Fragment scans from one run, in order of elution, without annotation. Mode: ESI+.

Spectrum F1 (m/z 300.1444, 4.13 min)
strong (>30%): 282.3545 283.3478
medium (5-30%): 240.2974 173.1199 242.9234 81.0530 272.0627 168.1209 200.0221 247.0946

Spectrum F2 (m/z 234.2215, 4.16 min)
strong (>30%): 234.2217
weak (<5%): 128.9537 164.1436 98.9758

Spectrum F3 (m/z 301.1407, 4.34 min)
strong (>30%): 283.2322
medium (5-30%): 241.0588 245.2506 243.1833 225.1021 231.2524 258.9473 227.0950 273.2815 263.0334

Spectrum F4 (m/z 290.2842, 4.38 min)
strong (>30%): 273.2018
medium (5-30%): 248.7482 128.8632 247.1874 227.0833 185.0777 234.0182 200.1888 233.1199 204.9832

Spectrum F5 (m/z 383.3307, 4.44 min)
strong (>30%): 365.2878
medium (5-30%): 157.0611 323.0451 247.3043 253.1811 325.0526 366.4141 257.2361 137.0795 175.1601

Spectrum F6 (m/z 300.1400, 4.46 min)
strong (>30%): 283.1870 282.2304 240.8505
medium (5-30%): 214.9937 256.2302 264.1436 157.0445 258.0889 255.0437 224.8875

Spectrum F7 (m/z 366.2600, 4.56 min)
strong (>30%): 349.3296 279.2019 348.3145 306.2424 331.3699 280.9919
medium (5-30%): 307.2694 283.8781 308.0369 295.0004

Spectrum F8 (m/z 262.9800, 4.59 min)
strong (>30%): 132.0990 245.1693
medium (5-30%): 105.0796 181.1020
weak (<5%): 165.1118 146.1858 199.0815 175.9027 179.1848 181.8036

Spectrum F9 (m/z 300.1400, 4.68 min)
strong (>30%): 283.2321 282.2606 240.9756
medium (5-30%): 242.1194 264.2329 257.0493 186.1760 291.1949 106.0956 214.8086

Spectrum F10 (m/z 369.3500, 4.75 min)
strong (>30%): 243.1873 287.2049 135.0834 161.1008 257.2185 189.1554 147.1023 259.3009 203.2463 215.2635

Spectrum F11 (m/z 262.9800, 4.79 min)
strong (>30%): 132.1712
medium (5-30%): 245.2622 105.0372 203.1280 221.1147 181.0988
weak (<5%): 146.1790 189.0762 151.1799 205.2343

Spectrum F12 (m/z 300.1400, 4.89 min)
strong (>30%): 282.2740 283.2330
medium (5-30%): 242.1151 257.2243 264.1505 240.9447 108.0335 240.2290 270.1412 127.1578

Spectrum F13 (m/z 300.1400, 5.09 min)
strong (>30%): 283.1883 282.1796 241.0458 256.1430
medium (5-30%): 172.9682 169.1261 258.9479 152.1314 216.9911 214.9883

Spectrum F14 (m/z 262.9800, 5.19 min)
strong (>30%): 132.0746 245.1995
medium (5-30%): 105.0107 220.9796 204.8817 227.1125
weak (<5%): 217.1906 189.2021 179.0430 81.0808

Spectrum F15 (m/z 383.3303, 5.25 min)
strong (>30%): 365.3170
medium (5-30%): 366.3925 253.2664 323.0530 163.2125 157.0915 355.3288 271.3232 273.2851 325.1410

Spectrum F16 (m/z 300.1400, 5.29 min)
strong (>30%): 282.3222 283.2292 264.3292
medium (5-30%): 241.1448 258.2231 240.0376 252.1920 257.2033 242.1476 86.0764

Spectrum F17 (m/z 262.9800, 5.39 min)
strong (>30%): 132.0990 245.1809
medium (5-30%): 105.0086 205.8359 175.1212 165.1692
weak (<5%): 121.1554 207.1798 181.0337 128.9981

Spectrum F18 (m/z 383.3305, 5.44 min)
strong (>30%): 383.3283 365.3517
medium (5-30%): 323.1150 366.3799 247.2299 157.1052 300.8034 225.2323 324.2825 253.1524

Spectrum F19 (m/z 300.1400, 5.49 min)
strong (>30%): 283.2241 282.1808
medium (5-30%): 258.0670 268.2317 169.0949 264.1491 284.2142 264.8467 202.0357 276.7106

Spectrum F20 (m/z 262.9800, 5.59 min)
strong (>30%): 132.0738
medium (5-30%): 245.1230 105.0487
weak (<5%): 219.2122 178.9776 167.0756 203.1358 149.1357 240.0732 220.9905

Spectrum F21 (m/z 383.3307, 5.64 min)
strong (>30%): 365.2899
medium (5-30%): 323.0402 157.1602 247.2897 175.0854 163.1315 271.1840 211.2015 301.0452 325.2384

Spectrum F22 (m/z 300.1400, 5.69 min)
strong (>30%): 282.2718 283.2438
medium (5-30%): 241.2313 215.1291 199.2119 212.1856 259.0420 255.2794 216.2647 239.8045

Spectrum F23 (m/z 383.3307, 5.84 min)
strong (>30%): 365.3353
medium (5-30%): 323.1977 247.2932 366.3258 175.1860 299.0820 163.2134 271.2471 240.0513 355.3932

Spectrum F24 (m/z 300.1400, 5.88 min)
strong (>30%): 282.1995 283.2632 240.9442
medium (5-30%): 186.2028 200.0533 255.2681 212.9561 247.1671 264.0198 229.2311

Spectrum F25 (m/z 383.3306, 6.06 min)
strong (>30%): 365.2139
medium (5-30%): 323.0912 157.0163 213.2179 325.1528 366.2863 324.0963 271.1367 123.0648 175.1920

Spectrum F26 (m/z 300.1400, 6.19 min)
strong (>30%): 283.2962 282.1450 241.1393
medium (5-30%): 242.1424 213.0497 240.1533 243.0573 194.2488 197.0892 213.9315

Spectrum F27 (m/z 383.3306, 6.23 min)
strong (>30%): 365.2477
medium (5-30%): 271.2067 157.0931 247.2435 322.8231 163.1625 355.3152 239.2301 366.3080 225.1674

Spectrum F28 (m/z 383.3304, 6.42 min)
strong (>30%): 365.3266
medium (5-30%): 247.2212 323.1929 157.1168 163.1510 271.2260 253.1932 175.1605 339.1208 301.1904

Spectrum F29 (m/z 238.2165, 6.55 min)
strong (>30%): 180.1728 220.1591 221.2796 168.2129 196.2396 115.1287
medium (5-30%): 197.1335 123.0820 87.9971 153.1033

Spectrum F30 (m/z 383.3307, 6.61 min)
strong (>30%): 365.2611
medium (5-30%): 322.9691 247.2664 271.2518 157.1012 366.4359 337.3921 323.9326 175.0044 205.1732

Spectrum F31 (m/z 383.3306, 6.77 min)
strong (>30%): 365.2954
medium (5-30%): 323.1786 247.3074 157.0988 271.3216 225.1456 81.0663 299.0601 347.2436 366.3607

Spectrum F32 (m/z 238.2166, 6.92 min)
strong (>30%): 220.2748 196.0902 180.1317 80.9823 178.1584 168.1663 166.1809
medium (5-30%): 123.1281 192.0934 197.1272

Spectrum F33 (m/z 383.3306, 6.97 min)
strong (>30%): 383.3349 365.3084
medium (5-30%): 366.2928 325.2511 157.0630 163.2059 323.0047 239.1482 324.3289 299.0812

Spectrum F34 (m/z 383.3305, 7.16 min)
strong (>30%): 365.2643
medium (5-30%): 247.1238 366.2839 322.9716 157.0538 135.0919 298.7394 341.3647 175.0716 271.2867

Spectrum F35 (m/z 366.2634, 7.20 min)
strong (>30%): 349.3476 279.1448 348.3025
medium (5-30%): 281.9353 331.3882 280.9712 284.9560 308.0050 306.7885 308.9740

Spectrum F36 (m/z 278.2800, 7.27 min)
strong (>30%): 220.9811 218.1371 205.1812
medium (5-30%): 191.2154 219.1017 197.1692 126.9457 242.2207 151.1470 196.0572

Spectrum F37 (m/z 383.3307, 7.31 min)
strong (>30%): 365.2874
medium (5-30%): 163.1616 247.2623 323.2072 157.0959 366.2108 239.1151 285.1980 243.1643 341.3235

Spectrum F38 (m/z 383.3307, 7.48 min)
strong (>30%): 365.2186
medium (5-30%): 323.0862 247.3081 163.1710 271.2360 298.9906 366.2190 161.0524 175.0887 157.0462

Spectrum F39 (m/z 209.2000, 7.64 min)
strong (>30%): 191.0185 148.9832 166.9612
weak (<5%): 139.0199 122.8959 165.1806 128.8858 121.1298

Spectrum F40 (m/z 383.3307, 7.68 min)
strong (>30%): 365.2849
medium (5-30%): 323.0936 366.3570 163.1930 157.1073 271.1439 347.2663 253.2647 213.2473 341.1839

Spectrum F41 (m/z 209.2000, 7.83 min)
strong (>30%): 191.1366 149.1076 167.0282
medium (5-30%): 139.1097 151.2003
weak (<5%): 168.0521 108.1213 192.0828 149.9946

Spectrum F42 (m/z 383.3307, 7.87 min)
strong (>30%): 365.3078
medium (5-30%): 325.1757 239.2781 253.1661 366.3421 339.1416 323.2299 301.1392 163.1714 281.2894

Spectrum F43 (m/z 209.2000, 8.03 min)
strong (>30%): 191.1041 148.9828 166.9906
medium (5-30%): 151.1147 153.1866
weak (<5%): 139.0979 181.0340 123.1333 192.1093 95.0812

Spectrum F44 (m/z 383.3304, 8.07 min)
strong (>30%): 365.2602
medium (5-30%): 247.2776 366.2216 301.0358 163.2092 271.2544 323.3055 157.0905 298.9696 285.2289

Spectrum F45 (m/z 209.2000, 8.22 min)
strong (>30%): 190.9796 148.9491 166.9222
medium (5-30%): 139.1505 182.1883
weak (<5%): 153.1503 151.1565 181.1668 100.0866 133.0991

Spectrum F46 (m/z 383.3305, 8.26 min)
strong (>30%): 365.2764
medium (5-30%): 247.2331 366.3609 323.1037 163.1813 301.1557 157.1089 297.6989 325.1665 323.9366

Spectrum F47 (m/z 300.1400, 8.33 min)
strong (>30%): 283.2021 282.2132 240.2495
medium (5-30%): 215.0801 219.1558 258.1567 242.9850 264.2474 169.1922 189.1793

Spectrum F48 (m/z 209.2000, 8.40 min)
strong (>30%): 148.9915 191.1144 167.0403
medium (5-30%): 139.1203
weak (<5%): 168.0243 151.1296 150.1560

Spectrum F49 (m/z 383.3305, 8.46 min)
strong (>30%): 365.3855 383.3358
medium (5-30%): 301.0869 247.2378 323.2523 157.0226 325.1902 163.1785 175.2152 253.3079

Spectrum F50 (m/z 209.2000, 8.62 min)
strong (>30%): 149.0355 191.1775 167.0064
weak (<5%): 139.1228 181.1329 150.9932 131.1754

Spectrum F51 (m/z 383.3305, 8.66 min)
strong (>30%): 365.2508
medium (5-30%): 247.1344 323.1284 366.2939 163.1204 301.0554 327.2719 157.1023 137.1415 271.2375

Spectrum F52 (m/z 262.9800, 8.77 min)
strong (>30%): 104.9921
medium (5-30%): 132.1384 204.9399 180.9787 128.9535
weak (<5%): 262.9808 164.9201 245.2255

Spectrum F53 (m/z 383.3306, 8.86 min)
strong (>30%): 365.2486
medium (5-30%): 156.8954 323.2613 247.1864 253.2290 341.2529 297.6728 366.2655 257.2205 163.1265

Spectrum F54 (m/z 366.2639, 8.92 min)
strong (>30%): 279.2297 348.2171 282.1833 280.9533 308.2188
medium (5-30%): 307.1833 235.1794 308.9551 306.1900 322.2204

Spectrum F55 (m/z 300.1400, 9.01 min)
strong (>30%): 282.1998 283.2249 265.3023 240.1760
medium (5-30%): 214.9211 259.0789 242.1319 228.0669 283.9914 219.1609

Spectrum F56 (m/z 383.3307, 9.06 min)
strong (>30%): 365.2678
medium (5-30%): 247.2527 323.1465 301.3142 366.2812 157.0671 197.0642 298.9824 269.0922 303.3188

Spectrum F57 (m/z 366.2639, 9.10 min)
strong (>30%): 349.4044 279.2072 348.2733 281.0578
medium (5-30%): 331.4073 296.3339 309.0355 308.1441 264.2404 306.1522

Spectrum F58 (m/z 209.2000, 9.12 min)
strong (>30%): 148.9529 191.0266 167.0423
medium (5-30%): 151.1644 139.0679
weak (<5%): 134.9109 153.1716 173.0111 121.1026 176.9220

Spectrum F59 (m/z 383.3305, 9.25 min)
strong (>30%): 365.3538
medium (5-30%): 247.2895 301.0934 163.2013 323.3313 157.0780 325.2588 366.3569 257.2654 299.0899

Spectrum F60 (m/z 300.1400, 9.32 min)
strong (>30%): 282.1803 283.3138
medium (5-30%): 240.2053 172.1669 169.1543 263.0519 255.2665 242.0998 244.1936 159.0454

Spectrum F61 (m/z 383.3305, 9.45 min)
strong (>30%): 365.3313
medium (5-30%): 323.0407 247.2045 157.1660 239.2540 325.2458 297.7057 301.2520 347.2873 145.0755

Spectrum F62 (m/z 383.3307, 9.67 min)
strong (>30%): 365.3328
medium (5-30%): 323.1943 239.2516 301.0788 175.2231 299.0935 157.1384 197.2396 253.3017 366.2920

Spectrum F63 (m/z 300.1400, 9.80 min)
strong (>30%): 283.2056 282.2424 240.1675
medium (5-30%): 215.0659 242.1347 264.3128 290.8374 119.0474 256.1465 270.1610

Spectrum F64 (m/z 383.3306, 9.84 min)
strong (>30%): 365.3428
medium (5-30%): 323.2902 301.0589 247.2186 163.1674 325.2596 281.2857 366.3050 157.1832 341.2450

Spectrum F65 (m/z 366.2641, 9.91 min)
strong (>30%): 349.3880 348.4013 280.7881 279.2485 88.1169 285.0948 331.3825
medium (5-30%): 307.1636 281.9788 309.0025

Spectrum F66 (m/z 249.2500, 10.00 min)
strong (>30%): 132.0779
weak (<5%): 191.2113

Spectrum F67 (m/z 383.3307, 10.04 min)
strong (>30%): 365.2614
medium (5-30%): 247.2220 301.0801 323.1454 366.3731 163.1378 325.0650 243.2071 257.2094 211.1434

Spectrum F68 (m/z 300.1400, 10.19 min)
strong (>30%): 282.3430 283.1546
medium (5-30%): 240.1420 242.1191 264.0836 268.1730 223.1534 136.0108 241.1908 127.0779

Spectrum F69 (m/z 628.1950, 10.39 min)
strong (>30%): 542.8531 611.4739 610.5983 415.3110 355.2343 568.0914 546.9092 570.1708 546.0763 568.9669

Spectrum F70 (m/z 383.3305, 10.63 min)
strong (>30%): 365.2019
medium (5-30%): 323.2214 366.2438 157.0472 163.1099 109.1143 177.2285 301.1351 213.1422 257.1514

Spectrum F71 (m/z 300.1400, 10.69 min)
strong (>30%): 283.1665 282.1997
medium (5-30%): 240.1611 241.0309 213.1407 268.1165 255.1603 226.9013 200.1436 242.0905

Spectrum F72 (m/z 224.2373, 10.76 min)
strong (>30%): 206.2213 182.1372 166.1404 165.1223
medium (5-30%): 124.1352 201.0220 137.1091 166.9102 176.1761 95.0364

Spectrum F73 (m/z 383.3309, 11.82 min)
strong (>30%): 365.3977 323.1976
medium (5-30%): 157.2017 247.2590 107.1243 271.2818 253.3171 239.2578 355.3643 211.1378

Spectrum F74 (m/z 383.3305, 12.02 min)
strong (>30%): 365.3876
medium (5-30%): 323.1728 271.3317 366.3227 157.0941 163.1893 301.1343 299.1582 201.2120 175.1432

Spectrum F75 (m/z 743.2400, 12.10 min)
strong (>30%): 658.3719 661.0251 685.1533
medium (5-30%): 659.2283 698.8624 680.3077 726.0889 676.8353 716.9453 683.4939

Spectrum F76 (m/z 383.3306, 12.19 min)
strong (>30%): 365.3253
medium (5-30%): 247.2981 157.1655 323.2066 253.2938 325.1814 299.0461 366.4147 285.0863 309.2893

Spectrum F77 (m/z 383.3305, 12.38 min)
strong (>30%): 383.3355 365.3821
medium (5-30%): 247.2594 156.9594 323.2101 301.1919 225.2402 243.2006 161.1169 159.1278

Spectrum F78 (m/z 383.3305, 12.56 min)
strong (>30%): 365.3491
medium (5-30%): 299.0422 366.3773 323.2369 175.1766 325.3200 247.2664 339.0874 135.1632 295.2407

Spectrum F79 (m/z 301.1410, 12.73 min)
strong (>30%): 283.1158 240.2353 241.0670
medium (5-30%): 227.1201 184.9904 218.9935 243.0503 292.2992 265.1304 283.8098

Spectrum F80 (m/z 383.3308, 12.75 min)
strong (>30%): 365.2918
medium (5-30%): 323.1441 157.1567 239.2339 175.1652 163.1275 301.1104 325.1246 366.3000 159.1150

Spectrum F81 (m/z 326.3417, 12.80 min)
strong (>30%): 308.2228 244.9261
medium (5-30%): 238.9836 250.9154 309.1946 280.2499 241.0013 266.1638 269.0537 211.1477

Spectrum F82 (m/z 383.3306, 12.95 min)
strong (>30%): 365.2968
medium (5-30%): 301.1368 163.1882 323.1032 257.1849 243.2724 366.3465 298.2948 325.2224 229.1499

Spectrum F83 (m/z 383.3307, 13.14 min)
strong (>30%): 365.2457
medium (5-30%): 323.0813 325.0125 247.2344 157.1602 257.1449 163.1654 253.1513 355.4389 149.0915

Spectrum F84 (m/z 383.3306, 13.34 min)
strong (>30%): 365.3279
medium (5-30%): 323.1055 298.8997 163.1889 247.2198 175.1226 253.1824 147.1456 325.1673 301.1703

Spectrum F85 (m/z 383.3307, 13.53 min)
strong (>30%): 365.2929
medium (5-30%): 323.1805 325.1121 299.0173 301.0009 157.1492 247.2664 324.3293 191.2176 267.2007

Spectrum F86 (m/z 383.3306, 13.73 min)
strong (>30%): 365.3042
medium (5-30%): 366.2130 247.2474 163.1790 323.2926 301.3477 253.2676 157.1040 325.1831 298.7681

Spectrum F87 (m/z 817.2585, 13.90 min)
strong (>30%): 732.0837 734.9352 759.1033 799.2070 757.0588 800.7505 773.9557 566.8535
medium (5-30%): 788.0154 781.4089

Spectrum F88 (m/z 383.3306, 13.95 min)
strong (>30%): 365.3784
medium (5-30%): 323.2851 157.1139 247.1390 299.0697 175.1516 229.2438 253.2409 325.1420 324.1864

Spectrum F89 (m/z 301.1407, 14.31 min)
strong (>30%): 283.0789 241.0672 284.1645 255.1025
medium (5-30%): 201.0938 242.0406 243.0479 245.1928 195.1689 159.1125

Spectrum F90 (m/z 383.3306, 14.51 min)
strong (>30%): 365.3264
medium (5-30%): 366.3445 157.1095 247.3075 298.1971 323.2263 271.1600 163.1270 325.1725 301.0588

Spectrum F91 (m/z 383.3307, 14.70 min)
strong (>30%): 365.2667
medium (5-30%): 163.1641 298.7294 323.2028 157.0938 247.2219 253.1974 325.1349 295.2791 327.1432

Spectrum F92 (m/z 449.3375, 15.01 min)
strong (>30%): 431.4599 364.0747 391.1718 365.0281 389.3592 367.0287
medium (5-30%): 430.8260 129.0750 405.1975 433.2269

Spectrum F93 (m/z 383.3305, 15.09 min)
strong (>30%): 365.3144
medium (5-30%): 247.2673 163.1846 325.1215 157.0634 366.3575 253.2129 299.1152 323.0804 300.9785

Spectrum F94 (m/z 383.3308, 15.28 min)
strong (>30%): 365.3235
medium (5-30%): 247.2796 323.2569 325.2680 309.1605 301.1834 366.3423 163.1519 253.2504 157.1727

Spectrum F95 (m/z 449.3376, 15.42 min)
strong (>30%): 390.9785 363.9836 431.3691 367.0621 389.0065 364.9766 367.9262
medium (5-30%): 128.9399 290.1105 405.1372

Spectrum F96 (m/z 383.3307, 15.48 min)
strong (>30%): 365.2630
medium (5-30%): 247.2961 271.2177 323.0815 366.3253 327.3781 239.2147 299.1544 157.0936 257.1566

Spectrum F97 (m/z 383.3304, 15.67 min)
strong (>30%): 365.2727
medium (5-30%): 157.1094 301.0447 323.1926 366.3443 213.1776 243.0150 165.2141 271.2303 253.1190

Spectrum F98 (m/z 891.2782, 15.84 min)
strong (>30%): 806.8137 809.6147 808.9226 833.2452 805.7993
medium (5-30%): 874.0621 831.1089 773.2586 846.9532 869.5646

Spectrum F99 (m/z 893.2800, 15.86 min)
strong (>30%): 808.1174 810.9973 809.2428
medium (5-30%): 833.3303 811.9175 835.8438 848.8094 830.8524 875.5653 849.8430

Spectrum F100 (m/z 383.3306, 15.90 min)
strong (>30%): 365.3034
medium (5-30%): 323.1864 157.0793 301.2169 163.2031 247.2375 366.4518 338.9589 281.2254 253.1915

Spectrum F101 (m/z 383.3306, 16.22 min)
strong (>30%): 365.3145
medium (5-30%): 163.1264 323.2132 247.2840 157.1823 327.3268 301.3691 271.3010 366.3571 324.8806

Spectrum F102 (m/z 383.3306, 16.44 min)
strong (>30%): 365.4018
medium (5-30%): 323.1287 163.1476 366.3469 157.0724 247.2201 171.1512 301.1888 325.1589 131.0736

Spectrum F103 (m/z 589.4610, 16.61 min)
strong (>30%): 531.3546
medium (5-30%): 503.9949 504.9624 502.7062 529.1041 507.0296 571.5274 507.9591 570.7618 532.3574

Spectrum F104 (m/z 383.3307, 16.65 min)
strong (>30%): 365.3666
medium (5-30%): 247.3126 323.2183 156.9985 301.0437 366.2093 327.1805 324.0626 239.1857 298.9494

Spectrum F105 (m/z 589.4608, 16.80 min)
strong (>30%): 531.3773 571.3936
medium (5-30%): 504.1276 504.9786 544.9791 572.5158 507.0898 529.0888 529.8714 554.3188

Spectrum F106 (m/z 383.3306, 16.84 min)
strong (>30%): 365.3183 383.3332
medium (5-30%): 247.2497 301.1093 323.2387 325.1910 298.9835 239.2800 253.2772 157.0144

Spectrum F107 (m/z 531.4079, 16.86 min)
strong (>30%): 345.2087 513.4164 273.1967 291.1844
medium (5-30%): 111.1418 185.1904
weak (<5%): 446.2377 512.5233 447.0624 473.2865

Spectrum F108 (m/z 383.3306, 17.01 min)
strong (>30%): 365.3289
medium (5-30%): 253.2431 323.2207 327.1497 157.1418 163.2021 325.2068 271.2284 302.0099 295.2953

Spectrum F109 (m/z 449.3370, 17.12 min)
strong (>30%): 431.2819 391.0393 363.9363 364.9850 367.0681 389.1335
medium (5-30%): 432.3309 362.2472 390.0638 361.2977

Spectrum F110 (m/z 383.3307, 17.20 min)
strong (>30%): 365.3746
medium (5-30%): 327.0664 323.3528 157.1451 163.2035 366.3017 325.2180 337.2156 298.0941 253.1594

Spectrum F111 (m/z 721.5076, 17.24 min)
strong (>30%): 721.5119 661.3945 635.9574
medium (5-30%): 663.4175 638.7931 597.5748 662.5728 637.1642 704.5514 623.6187

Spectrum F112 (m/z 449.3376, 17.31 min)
strong (>30%): 431.3748 365.0367 364.0209 366.9543
medium (5-30%): 389.4321 440.9648 391.3730 305.2188 361.2049 312.1981

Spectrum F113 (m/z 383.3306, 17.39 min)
strong (>30%): 365.2813
medium (5-30%): 327.2438 301.2310 323.3350 366.3383 157.1329 299.1751 325.2081 298.1503 295.2406

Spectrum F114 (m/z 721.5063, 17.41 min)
strong (>30%): 636.5936 639.1432 661.3315 703.6104
medium (5-30%): 662.2906 677.3557 579.2435 640.1157 664.0995 658.8024

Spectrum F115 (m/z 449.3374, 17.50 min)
strong (>30%): 431.3765 363.9757 390.9646 413.2849 128.9698
medium (5-30%): 366.8971 291.1879 432.1714 367.7157 281.3304

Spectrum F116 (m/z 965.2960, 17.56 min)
strong (>30%): 879.9576 935.2651 904.8773 883.6506 905.5117 880.9225 947.7689 907.0096
medium (5-30%): 921.6528 577.1409

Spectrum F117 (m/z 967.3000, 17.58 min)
strong (>30%): 882.5980 907.3305 949.6980 881.3919 885.3317 937.8077 923.0380
medium (5-30%): 936.7663 909.7396 852.4272

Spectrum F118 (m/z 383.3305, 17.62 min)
strong (>30%): 383.3306 365.2867
medium (5-30%): 323.1072 327.1860 157.1727 247.2185 295.2996 271.2997 163.1129 301.0892

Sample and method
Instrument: LTQ Velos ETD
Run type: blank
Method: LC-MS/MS lipidomics positive mode
Title: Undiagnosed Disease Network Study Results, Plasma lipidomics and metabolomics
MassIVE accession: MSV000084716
